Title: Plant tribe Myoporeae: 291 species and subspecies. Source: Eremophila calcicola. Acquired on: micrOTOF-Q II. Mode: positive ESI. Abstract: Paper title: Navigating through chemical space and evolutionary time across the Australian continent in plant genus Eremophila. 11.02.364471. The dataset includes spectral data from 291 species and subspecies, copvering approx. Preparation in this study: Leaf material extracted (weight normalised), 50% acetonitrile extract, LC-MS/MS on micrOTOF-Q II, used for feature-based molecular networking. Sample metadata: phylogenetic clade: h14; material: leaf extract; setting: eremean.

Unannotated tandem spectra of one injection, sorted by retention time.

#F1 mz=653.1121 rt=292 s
163.043:41
301.068:999
302.077:95
303.047:123
477.098:169
478.134:49

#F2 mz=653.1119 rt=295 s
301.070:999
302.073:121
477.107:65

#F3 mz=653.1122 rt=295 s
301.071:999
302.075:129
303.065:31
477.107:69

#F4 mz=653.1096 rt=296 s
301.071:999
302.074:174
303.048:37
477.112:68

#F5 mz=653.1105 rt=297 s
301.071:999
302.075:184
303.076:45
477.102:108

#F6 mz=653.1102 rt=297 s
301.071:999
302.074:176
477.104:74
478.107:38

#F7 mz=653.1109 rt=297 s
301.070:999
302.075:133
477.103:83

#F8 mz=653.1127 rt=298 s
301.070:999
302.070:181
477.104:98
478.103:48

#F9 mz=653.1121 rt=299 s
301.071:999
302.074:141
477.105:89

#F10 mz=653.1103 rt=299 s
301.070:999
302.074:183
477.101:67

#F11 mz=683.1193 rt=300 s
241.150:41
315.047:49
331.084:999
332.082:127
333.082:75
507.138:81

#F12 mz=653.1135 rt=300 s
301.071:999
302.073:243
477.103:86
478.105:40

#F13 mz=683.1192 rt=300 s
330.689:30
331.080:999
332.089:133
333.057:45
507.113:98
508.107:50

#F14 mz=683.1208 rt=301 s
331.081:999
332.086:180
507.127:64

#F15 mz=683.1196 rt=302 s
331.082:999
332.086:172
333.077:54
507.109:86
508.108:41

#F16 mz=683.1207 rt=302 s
331.080:999
332.084:197
333.078:47
507.117:89
508.119:36

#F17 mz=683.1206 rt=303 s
331.080:999
332.084:166
333.078:46
507.118:66

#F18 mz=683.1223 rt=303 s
331.081:999
332.085:178
507.108:79

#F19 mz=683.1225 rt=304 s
331.080:999
332.084:138
333.077:40
507.110:85

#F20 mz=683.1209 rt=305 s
331.082:999
332.081:198
333.081:46
507.115:76
508.116:31

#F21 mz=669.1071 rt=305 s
141.048:74
159.027:45
315.045:129
317.063:999
317.252:48
318.073:92
493.109:88
667.596:58

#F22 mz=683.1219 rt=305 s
331.080:999
332.082:151
333.079:36
507.107:94
508.100:30

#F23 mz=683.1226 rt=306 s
331.082:999
332.087:161
507.112:78

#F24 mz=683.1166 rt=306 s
331.081:999
332.084:153
333.081:32
507.112:92
508.119:31

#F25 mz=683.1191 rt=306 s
331.081:999
332.088:158
333.081:32
507.111:94
508.115:33

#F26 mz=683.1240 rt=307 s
331.080:999
332.085:153
507.108:84

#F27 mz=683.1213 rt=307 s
331.081:999
332.084:142
333.065:32
507.108:79
508.111:35

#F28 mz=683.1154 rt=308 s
331.081:999
332.084:228
333.081:37
507.115:89
508.114:31

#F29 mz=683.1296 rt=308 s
331.082:999
332.085:157
333.089:34
507.115:86

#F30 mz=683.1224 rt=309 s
331.080:999
332.082:165
333.075:33
507.115:125
508.113:38

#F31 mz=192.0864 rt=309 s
77.038:49
94.060:54
104.052:215
105.065:57
115.057:77
117.056:419
121.055:56
130.065:58
132.045:274
132.078:999
133.082:80
160.039:183
160.077:451
162.055:249
163.058:68
176.070:370
177.074:275

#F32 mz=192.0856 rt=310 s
91.052:62
104.050:352
105.032:72
105.078:87
115.051:120
116.051:69
117.056:368
118.061:97
122.060:97
132.044:362
132.081:999
133.084:166
144.044:131
149.047:85
160.042:243
160.075:408
162.056:426
176.070:658
177.080:198

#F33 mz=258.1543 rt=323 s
70.064:999
71.069:112
128.120:39
130.090:254

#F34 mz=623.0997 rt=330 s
64.007:35
141.024:42
271.060:999
272.058:215
272.113:48
273.065:35
447.092:134

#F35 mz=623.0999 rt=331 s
271.062:999
272.063:190
273.054:33
447.093:63
447.158:52
448.108:50

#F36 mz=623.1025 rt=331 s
271.061:999
272.068:142
447.093:77

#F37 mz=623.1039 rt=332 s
271.060:999
272.062:200
273.056:34
447.099:100
448.114:31

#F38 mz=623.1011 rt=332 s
271.061:999
272.063:181
447.087:93
448.079:31

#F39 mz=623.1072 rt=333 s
271.062:999
272.063:103
447.091:96

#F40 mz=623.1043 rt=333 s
271.060:999
272.063:129
447.095:69
447.181:32
